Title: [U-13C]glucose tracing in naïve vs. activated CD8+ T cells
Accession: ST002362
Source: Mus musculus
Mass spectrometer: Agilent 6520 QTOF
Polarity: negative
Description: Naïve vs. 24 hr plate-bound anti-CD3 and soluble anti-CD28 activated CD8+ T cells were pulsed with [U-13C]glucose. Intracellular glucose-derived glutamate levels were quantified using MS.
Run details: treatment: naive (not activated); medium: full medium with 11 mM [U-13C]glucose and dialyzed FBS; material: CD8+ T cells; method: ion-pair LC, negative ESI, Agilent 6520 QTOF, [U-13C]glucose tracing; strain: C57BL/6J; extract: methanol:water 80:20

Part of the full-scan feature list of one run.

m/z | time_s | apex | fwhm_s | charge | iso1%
1114.226 | 361 | 1.5e3 | 6 | - | -
788.452 | 361 | 1.3e3 | 6 | - | -
1442.001 | 361 | 1.2e3 | 6 | - | -
822.425 | 361 | 3.1e3 | 6 | - | -
942.342 | 361 | 3.0e3 | 6 | 1 | 73
940.343 | 361 | 2.8e3 | 6 | - | -
913.361 | 361 | 2.7e3 | 6 | - | -
941.342 | 361 | 2.7e3 | 6 | - | -
763.465 | 361 | 2.6e3 | 6 | - | -
214.838 | 361 | 2.6e3 | 7 | - | -
976.324 | 361 | 2.5e3 | 7 | - | -
999.302 | 361 | 2.5e3 | 6 | - | -
1204.163 | 361 | 2.2e3 | 6 | 1 | 80
707.502 | 361 | 2.1e3 | 6 | - | -
706.504 | 361 | 2.0e3 | 6 | - | -
1495.959 | 361 | 1.7e3 | 5 | - | -
964.329 | 361 | 1.6e3 | 6 | - | -
1291.103 | 361 | 1.1e3 | 6 | 1 | 111
1088.240 | 362 | 3.6e3 | 6 | 1 | 52
651.542 | 362 | 3.4e3 | 6 | - | -
646.546 | 362 | 3.1e3 | 6 | - | -
1058.262 | 362 | 2.2e3 | 6 | - | -
1380.039 | 362 | 1.9e3 | 6 | 1 | 59
1002.302 | 362 | 1.8e3 | 6 | - | -
645.547 | 362 | 1.6e3 | 6 | - | -
762.468 | 362 | 1.5e3 | 6 | - | -
1436.004 | 362 | 1.4e3 | 6 | 1 | 97
1149.201 | 362 | 1.2e3 | 6 | - | -
1143.203 | 362 | 1.2e3 | 6 | - | -
1024.286 | 362 | 3.5e3 | 6 | 1 | 32
1322.079 | 362 | 3.4e3 | 6 | 1 | 30
508.645 | 362 | 2.9e3 | 6 | - | -
592.583 | 362 | 2.8e3 | 6 | - | -
614.569 | 362 | 2.8e3 | 6 | - | -
969.324 | 362 | 2.6e3 | 6 | - | -
939.345 | 362 | 2.5e3 | 6 | - | -
739.484 | 362 | 2.4e3 | 6 | - | -
998.304 | 362 | 2.3e3 | 6 | - | -
880.386 | 362 | 2.2e3 | 6 | - | -
1202.162 | 362 | 2.0e3 | 6 | - | -
1056.265 | 362 | 1.7e3 | 6 | - | -
1440.000 | 362 | 1.7e3 | 5 | 1 | 60
1115.221 | 362 | 1.7e3 | 6 | 1 | 106
1232.142 | 362 | 1.5e3 | 5 | 1 | 103
594.585 | 362 | 1.3e3 | 3 | - | -
797.442 | 362 | 3.3e3 | 6 | - | -
332.756 | 362 | 2.6e3 | 7 | - | -
675.526 | 362 | 2.4e3 | 6 | - | -
1031.281 | 362 | 1.9e3 | 6 | - | -
915.364 | 362 | 1.8e3 | 6 | - | -
1262.121 | 362 | 1.7e3 | 6 | 1 | 87
1174.184 | 362 | 1.6e3 | 5 | 1 | 88
587.587 | 362 | 1.5e3 | 6 | - | -
705.506 | 362 | 1.5e3 | 6 | - | -
1061.262 | 362 | 1.5e3 | 6 | - | -
1119.222 | 362 | 1.4e3 | 6 | 1 | 90
1177.181 | 362 | 1.3e3 | 6 | 1 | 80
1261.124 | 362 | 1.1e3 | 5 | - | -
1034.281 | 362 | 3.1e3 | 6 | - | -
916.360 | 362 | 2.8e3 | 6 | - | -
1148.199 | 362 | 2.3e3 | 6 | - | -
857.404 | 362 | 1.8e3 | 6 | - | -
1326.080 | 362 | 1.8e3 | 6 | - | -
799.447 | 362 | 1.8e3 | 5 | - | -
978.333 | 362 | 1.7e3 | 7 | - | -
1207.161 | 362 | 1.4e3 | 6 | - | -
1293.100 | 362 | 1.1e3 | 6 | - | -
860.415 | 363 | 2.1e3 | 7 | 1 | 40
886.385 | 363 | 1.7e3 | 6 | 1 | 78
770.469 | 363 | 1.6e3 | 6 | - | -
709.500 | 363 | 1.5e3 | 6 | - | -
595.594 | 363 | 1.2e3 | 6 | - | -
975.325 | 363 | 1.1e3 | 6 | - | -
623.568 | 363 | 2.1e3 | 6 | - | -
771.471 | 363 | 1.4e3 | 6 | 1 | 68
945.346 | 363 | 1.4e3 | 6 | 1 | 89
568.630 | 363 | 3.6e3 | 1 | - | -
456.708 | 363 | 2.8e3 | 7 | - | -
690.545 | 363 | 2.1e3 | 2 | - | -
1036.293 | 363 | 1.9e3 | 2 | - | -
1038.300 | 363 | 1.8e3 | 6 | - | -
160.917 | 363 | 1.6e3 | 5 | - | -
574.625 | 363 | 1.6e3 | 2 | - | -
920.380 | 363 | 1.5e3 | 6 | - | -
982.349 | 363 | 1.5e3 | 3 | - | -
829.429 | 363 | 1.4e3 | 6 | 1 | 69
626.580 | 363 | 3.6e3 | 7 | 1 | 17
802.454 | 363 | 3.2e3 | 7 | - | -
632.585 | 363 | 2.2e3 | 2 | - | -
808.459 | 363 | 2.2e3 | 1 | - | -
812.486 | 363 | 2.0e3 | 1 | - | -
922.376 | 363 | 1.5e3 | 2 | - | -
748.501 | 363 | 1.3e3 | 2 | - | -
136.983 | 364 | 2.7e3 | 1 | - | -
470.765 | 364 | 2.4e3 | 1 | - | -
160.914 | 364 | 2.4e3 | 2 | - | -
86.987 | 364 | 2.1e3 | 1 | - | -
402.781 | 364 | 2.1e3 | 1 | - | -
636.611 | 364 | 2.0e3 | 1 | - | -
222.868 | 364 | 1.8e3 | 2 | - | -
162.912 | 364 | 1.7e3 | 2 | - | -
518.693 | 364 | 1.7e3 | 1 | - | -
406.773 | 364 | 1.6e3 | 1 | - | -
282.825 | 364 | 1.5e3 | 2 | - | -
956.975 | 364 | 1.3e3 | 1 | - | -
414.805 | 364 | 3.5e3 | 1 | - | -
472.762 | 364 | 3.3e3 | 1 | - | -
598.709 | 364 | 3.1e3 | 1 | - | -
290.856 | 364 | 2.9e3 | 1 | - | -
480.794 | 364 | 2.9e3 | 1 | - | -
412.808 | 364 | 2.8e3 | 1 | - | -
610.736 | 364 | 2.5e3 | 1 | - | -
600.705 | 364 | 2.4e3 | 1 | - | -
678.725 | 364 | 2.4e3 | 1 | - | -
358.842 | 364 | 1.8e3 | 1 | - | -
416.801 | 364 | 1.4e3 | 1 | - | -
794.640 | 364 | 1.1e3 | 2 | - | -
422.836 | 364 | 3.5e3 | 1 | - | -
754.742 | 364 | 3.3e3 | 1 | - | -
676.725 | 364 | 3.2e3 | 1 | - | -
548.783 | 364 | 3.1e3 | 1 | - | -
616.768 | 364 | 3.1e3 | 1 | - | -
684.754 | 364 | 2.8e3 | 1 | - | -
744.712 | 364 | 2.5e3 | 1 | - | -
752.741 | 364 | 2.4e3 | 1 | - | -
688.749 | 364 | 2.1e3 | 1 | - | -
746.709 | 364 | 1.8e3 | 1 | - | -
562.805 | 364 | 1.8e3 | 1 | - | -
756.738 | 364 | 1.7e3 | 1 | - | -
630.794 | 364 | 1.7e3 | 1 | - | -
426.829 | 364 | 1.6e3 | 1 | - | -
824.726 | 364 | 1.3e3 | 1 | - | -
830.761 | 364 | 2.8e3 | 2 | 1 | 44
900.747 | 364 | 2.6e3 | 2 | - | -
822.729 | 364 | 2.4e3 | 1 | - | -
172.941 | 364 | 2.2e3 | 3 | - | -
820.732 | 364 | 1.8e3 | 1 | - | -
766.768 | 364 | 1.5e3 | 1 | - | -
698.776 | 364 | 1.4e3 | 2 | - | -
956.708 | 364 | 1.2e3 | 1 | - | -
436.858 | 364 | 1.1e3 | 2 | - | -
898.748 | 364 | 2.3e3 | 2 | - | -
968.731 | 364 | 2.1e3 | 1 | - | -
966.736 | 364 | 1.7e3 | 2 | - | -
807.794 | 364 | 1.4e3 | 2 | - | -
734.794 | 364 | 1.3e3 | 1 | - | -
836.770 | 364 | 1.3e3 | 1 | 1 | 77
572.836 | 364 | 1.1e3 | 3 | - | -
811.810 | 365 | 1.8e3 | 2 | - | -
880.797 | 365 | 1.7e3 | 2 | 1 | 50
1034.724 | 365 | 1.5e3 | 2 | - | -
739.809 | 365 | 1.5e3 | 2 | - | -
806.795 | 365 | 1.3e3 | 1 | - | -
710.830 | 365 | 1.3e3 | 3 | - | -
943.771 | 365 | 1.1e3 | 3 | 1 | 78
1011.761 | 365 | 1.1e3 | 2 | - | -
976.763 | 365 | 3.0e3 | 3 | - | -
812.811 | 365 | 2.1e3 | 2 | 1 | 35
978.765 | 365 | 2.1e3 | 3 | - | -
778.816 | 365 | 1.6e3 | 2 | - | -
1114.739 | 365 | 1.4e3 | 2 | - | -
879.798 | 365 | 1.4e3 | 4 | - | -
743.824 | 365 | 1.2e3 | 2 | - | -
709.832 | 365 | 1.2e3 | 3 | - | -
738.809 | 365 | 1.2e3 | 1 | - | -
1180.723 | 365 | 1.1e3 | 1 | 1 | 91
1113.740 | 365 | 1.1e3 | 2 | - | -
875.779 | 365 | 1.1e3 | 2 | 1 | 77
1044.753 | 365 | 2.0e3 | 4 | 1 | 64
777.820 | 365 | 1.8e3 | 3 | - | -
846.803 | 365 | 1.7e3 | 3 | - | -
914.792 | 365 | 1.5e3 | 2 | - | -
744.820 | 365 | 1.5e3 | 1 | 1 | 49
913.792 | 365 | 1.4e3 | 2 | - | -
981.783 | 365 | 1.2e3 | 3 | - | -
948.786 | 365 | 1.8e3 | 2 | - | -
845.810 | 365 | 1.7e3 | 3 | - | -
749.837 | 365 | 1.6e3 | 5 | 1 | 30
947.790 | 365 | 1.4e3 | 3 | - | -
1015.775 | 365 | 1.1e3 | 3 | - | -
1248.712 | 365 | 1.1e3 | 3 | 1 | 85
748.839 | 366 | 2.1e3 | 5 | - | -
1112.742 | 366 | 1.7e3 | 3 | - | -
1050.767 | 366 | 1.2e3 | 3 | - | -
816.826 | 366 | 2.4e3 | 5 | 1 | 76
987.797 | 366 | 2.2e3 | 6 | - | -
1186.739 | 366 | 1.1e3 | 3 | 1 | 62
1049.771 | 366 | 1.1e3 | 3 | - | -
884.814 | 366 | 2.3e3 | 4 | 1 | 85
952.802 | 366 | 2.1e3 | 4 | - | -
388.020 | 366 | 1.7e3 | 3 | - | -
727.957 | 366 | 1.7e3 | 2 | - | -
982.780 | 366 | 1.3e3 | 3 | - | -
1152.753 | 366 | 1.1e3 | 3 | - | -
785.903 | 366 | 1.1e3 | 1 | - | -
184.058 | 366 | 2.3e3 | 2 | - | -
1055.784 | 366 | 2.0e3 | 7 | - | -
659.972 | 366 | 1.8e3 | 2 | - | -
647.858 | 366 | 1.7e3 | 6 | - | -
456.009 | 366 | 1.6e3 | 2 | - | -
1089.774 | 366 | 1.4e3 | 6 | - | -
863.931 | 366 | 1.1e3 | 2 | - | -
591.984 | 367 | 1.8e3 | 2 | - | -
523.995 | 367 | 1.7e3 | 2 | - | -
795.944 | 367 | 1.5e3 | 2 | - | -
320.035 | 367 | 1.3e3 | 2 | - | -
853.885 | 367 | 1.2e3 | 2 | - | -
953.801 | 367 | 1.7e3 | 5 | 1 | 37
1122.770 | 367 | 3.2e3 | 8 | 1 | 57
920.806 | 367 | 2.8e3 | 8 | - | -
919.808 | 367 | 2.5e3 | 6 | - | -
719.861 | 367 | 2.2e3 | 12 | 1 | 48
1020.790 | 367 | 1.9e3 | 5 | 1 | 76
1190.756 | 367 | 2.4e3 | 11 | 1 | 58
1326.732 | 367 | 1.6e3 | 7 | 1 | 71
754.353 | 367 | 1.2e3 | 3 | - | -
1056.780 | 368 | 1.9e3 | 10 | - | -
822.342 | 368 | 1.8e3 | 11 | 2 | 126
1394.719 | 368 | 1.5e3 | 6 | 1 | 79
890.336 | 368 | 1.4e3 | 2 | - | -
1156.768 | 368 | 1.4e3 | 5 | - | -
1026.305 | 368 | 1.4e3 | 2 | - | -
992.310 | 368 | 1.3e3 | 10 | - | -
991.810 | 368 | 3.5e3 | 12 | - | -
1025.804 | 368 | 3.4e3 | 12 | - | -
1127.785 | 368 | 2.8e3 | 11 | - | -
1258.744 | 368 | 2.1e3 | 10 | 1 | 68
988.792 | 368 | 2.1e3 | 12 | - | -
1196.774 | 368 | 1.4e3 | 12 | - | -
1088.779 | 368 | 1.4e3 | 4 | - | -
1162.281 | 368 | 1.2e3 | 10 | 1 | 66
1031.323 | 368 | 1.2e3 | 2 | - | -
1292.740 | 368 | 1.2e3 | 7 | 1 | 86
1059.798 | 368 | 3.3e3 | 12 | - | -
1161.778 | 368 | 2.4e3 | 12 | - | -
788.350 | 368 | 1.5e3 | 15 | 1 | 50
1230.269 | 368 | 1.3e3 | 9 | - | -
1288.739 | 368 | 1.2e3 | 6 | - | -
759.875 | 368 | 1.3e3 | 4 | - | -
638.836 | 369 | 1.1e3 | 2 | - | -
788.846 | 369 | 2.0e3 | 12 | - | -
1331.748 | 369 | 1.9e3 | 12 | - | -
1026.802 | 369 | 1.7e3 | 11 | - | -
1230.767 | 369 | 1.6e3 | 11 | - | -
1298.758 | 369 | 1.4e3 | 13 | - | -
963.336 | 369 | 2.0e3 | 3 | - | -
181.976 | 369 | 1.7e3 | 14 | - | -
754.367 | 369 | 1.2e3 | 1 | - | -
1195.773 | 370 | 2.6e3 | 11 | - | -
406.012 | 370 | 1.7e3 | 2 | - | -
677.960 | 370 | 2.7e3 | 2 | - | -
609.972 | 370 | 2.5e3 | 2 | - | -
316.040 | 370 | 2.4e3 | 2 | - | -
180.066 | 370 | 2.4e3 | 2 | - | -
745.949 | 370 | 2.3e3 | 2 | - | -
384.028 | 370 | 2.2e3 | 2 | - | -
473.998 | 370 | 2.1e3 | 2 | - | -
541.987 | 370 | 2.1e3 | 2 | - | -
813.931 | 370 | 1.7e3 | 2 | - | -
881.923 | 370 | 1.5e3 | 2 | - | -
949.909 | 370 | 1.2e3 | 2 | - | -
871.383 | 370 | 1.1e3 | 1 | - | -
973.367 | 370 | 1.1e3 | 2 | - | -
1094.794 | 370 | 1.5e3 | 15 | - | -
856.833 | 371 | 2.2e3 | 6 | - | -
250.965 | 371 | 1.9e3 | 16 | - | -
1162.781 | 371 | 1.6e3 | 11 | - | -
454.927 | 371 | 2.5e3 | 18 | - | -
1196.280 | 371 | 1.3e3 | 14 | - | -
522.915 | 371 | 2.8e3 | 18 | - | -
1229.766 | 371 | 2.2e3 | 11 | - | -
1264.761 | 371 | 1.7e3 | 10 | - | -
1379.400 | 371 | 1.1e3 | 3 | - | -
862.852 | 372 | 1.9e3 | 7 | - | -
1405.235 | 372 | 1.4e3 | 2 | - | -
1094.294 | 372 | 1.3e3 | 11 | - | -
1501.713 | 372 | 1.1e3 | 5 | - | -
997.827 | 372 | 3.5e3 | 9 | - | -
1365.742 | 372 | 1.8e3 | 11 | - | -
856.336 | 372 | 1.6e3 | 10 | - | -
1201.113 | 372 | 1.4e3 | 8 | - | -
1128.287 | 372 | 1.2e3 | 10 | 1 | 60
1288.757 | 372 | 1.2e3 | 5 | - | -
1288.093 | 372 | 1.2e3 | 7 | - | -
1178.456 | 372 | 1.1e3 | 8 | - | -
1269.420 | 372 | 1.1e3 | 4 | - | -
1310.758 | 372 | 1.1e3 | 9 | - | -
590.902 | 372 | 3.3e3 | 11 | - | -
1370.754 | 372 | 3.2e3 | 8 | 1 | 34
1060.797 | 372 | 1.7e3 | 7 | - | -
1399.735 | 372 | 1.7e3 | 11 | 1 | 73
1467.724 | 372 | 1.4e3 | 11 | - | -
1332.750 | 372 | 1.2e3 | 11 | - | -
1535.709 | 372 | 1.1e3 | 11 | - | -
1359.762 | 372 | 1.1e3 | 4 | - | -
1133.801 | 373 | 2.8e3 | 9 | - | -
1438.743 | 373 | 2.4e3 | 8 | - | -
114.990 | 373 | 2.3e3 | 19 | - | -
794.865 | 373 | 2.1e3 | 8 | - | -
1297.753 | 373 | 2.1e3 | 11 | - | -
386.940 | 373 | 1.9e3 | 18 | - | -
1506.731 | 373 | 1.9e3 | 7 | - | -
759.370 | 373 | 2.6e3 | 9 | - | -
1303.267 | 373 | 1.9e3 | 9 | - | -
890.331 | 373 | 1.4e3 | 5 | - | -
1541.221 | 373 | 1.1e3 | 7 | - | -
997.326 | 373 | 3.3e3 | 9 | - | -
793.363 | 373 | 3.2e3 | 10 | - | -
1269.273 | 373 | 2.2e3 | 9 | 2 | 88
1263.760 | 373 | 2.1e3 | 12 | - | -
992.811 | 373 | 1.8e3 | 12 | 1 | 24
1223.448 | 373 | 1.6e3 | 8 | 1 | 25
1337.089 | 373 | 1.3e3 | 4 | - | -
1405.080 | 373 | 1.2e3 | 6 | - | -
1066.813 | 373 | 1.2e3 | 7 | - | -
1110.136 | 373 | 1.1e3 | 9 | - | -
1359.424 | 373 | 1.1e3 | 7 | - | -
1093.790 | 373 | 2.9e3 | 11 | - | -
1235.281 | 373 | 2.1e3 | 8 | - | -
1128.785 | 373 | 1.7e3 | 11 | 1 | 46
1439.252 | 373 | 1.4e3 | 10 | - | -
1574.717 | 373 | 1.2e3 | 8 | - | -
929.337 | 374 | 3.6e3 | 9 | 2 | 124
1031.319 | 374 | 3.1e3 | 8 | - | -
1501.718 | 374 | 1.1e3 | 5 | - | -
1065.814 | 374 | 3.1e3 | 9 | - | -
827.860 | 374 | 2.0e3 | 11 | - | -
1031.821 | 374 | 1.6e3 | 8 | - | -
1473.241 | 374 | 1.5e3 | 6 | 2 | 89
1174.779 | 374 | 1.3e3 | 8 | - | -
1366.745 | 374 | 1.2e3 | 10 | - | -
1405.399 | 374 | 1.1e3 | 4 | - | -
658.891 | 374 | 2.4e3 | 12 | - | -
1337.261 | 374 | 1.7e3 | 8 | - | -
1291.435 | 374 | 1.3e3 | 6 | - | -
1314.100 | 374 | 1.3e3 | 7 | - | -
1382.075 | 374 | 1.1e3 | 3 | - | -
1167.294 | 374 | 2.3e3 | 9 | - | -
726.877 | 374 | 2.3e3 | 11 | - | -
1405.253 | 374 | 1.6e3 | 4 | - | -
963.331 | 374 | 3.4e3 | 7 | - | -
1133.300 | 374 | 2.4e3 | 9 | - | -
1246.110 | 374 | 1.5e3 | 8 | - | -
1382.093 | 374 | 1.2e3 | 5 | - | -
1314.417 | 374 | 1.2e3 | 2 | - | -
1065.319 | 375 | 3.2e3 | 11 | - | -
1201.287 | 375 | 2.5e3 | 6 | 2 | 93
690.880 | 375 | 1.6e3 | 9 | - | -
725.373 | 375 | 1.5e3 | 10 | - | -
1540.721 | 375 | 2.2e3 | 7 | 1 | 44
318.952 | 375 | 2.1e3 | 19 | - | -
1026.306 | 375 | 1.5e3 | 8 | - | -
1472.736 | 375 | 3.1e3 | 8 | - | -
1433.729 | 375 | 1.7e3 | 9 | - | -
1242.770 | 375 | 1.2e3 | 7 | - | -
1405.751 | 375 | 1.5e3 | 7 | - | -
1155.460 | 375 | 1.4e3 | 8 | - | -
759.869 | 375 | 1.3e3 | 6 | - | -
1303.780 | 376 | 1.2e3 | 12 | - | -
998.825 | 376 | 1.2e3 | 8 | - | -
963.838 | 376 | 1.5e3 | 3 | - | -
1178.125 | 376 | 1.4e3 | 9 | - | -
1235.298 | 377 | 2.0e3 | 5 | - | -
958.320 | 377 | 1.4e3 | 12 | - | -
1269.299 | 377 | 1.9e3 | 3 | 1 | 32
1230.287 | 377 | 1.1e3 | 3 | 1 | 68
861.369 | 377 | 3.4e3 | 4 | - | -
963.342 | 377 | 3.3e3 | 6 | - | -
1031.341 | 377 | 2.6e3 | 3 | 2 | 66
1099.310 | 377 | 2.4e3 | 10 | - | -
1303.291 | 377 | 1.8e3 | 3 | - | -
963.860 | 377 | 1.6e3 | 3 | - | -
386.944 | 377 | 1.4e3 | 2 | - | -
1094.316 | 377 | 1.2e3 | 3 | 1 | 65
929.359 | 378 | 3.4e3 | 3 | - | -
1167.315 | 378 | 2.1e3 | 3 | - | -
992.329 | 378 | 1.5e3 | 4 | 1 | 60
794.902 | 378 | 1.5e3 | 2 | - | -
1473.781 | 378 | 1.4e3 | 3 | 1 | 38
1026.325 | 378 | 1.3e3 | 4 | - | -
1235.817 | 378 | 1.3e3 | 2 | - | -
1167.829 | 378 | 1.2e3 | 2 | - | -
1332.255 | 378 | 1.1e3 | 11 | - | -
182.043 | 378 | 3.3e3 | 2 | - | -
997.347 | 378 | 3.1e3 | 2 | - | -
1133.849 | 378 | 3.0e3 | 2 | - | -
827.375 | 378 | 2.6e3 | 2 | - | -
1099.333 | 378 | 2.1e3 | 2 | - | -
1201.312 | 378 | 1.9e3 | 3 | 1 | 41
890.348 | 378 | 1.5e3 | 2 | 1 | 63
930.904 | 378 | 1.4e3 | 1 | - | -
1060.305 | 378 | 1.3e3 | 14 | - | -
1099.839 | 378 | 1.3e3 | 2 | - | -
1128.807 | 378 | 1.1e3 | 2 | 1 | 61
318.014 | 378 | 3.6e3 | 3 | - | -
895.363 | 378 | 3.5e3 | 3 | - | -
1201.834 | 378 | 2.6e3 | 2 | - | -
1269.821 | 378 | 2.5e3 | 2 | - | -
1337.806 | 378 | 1.9e3 | 2 | - | -
1405.791 | 378 | 1.7e3 | 2 | - | -
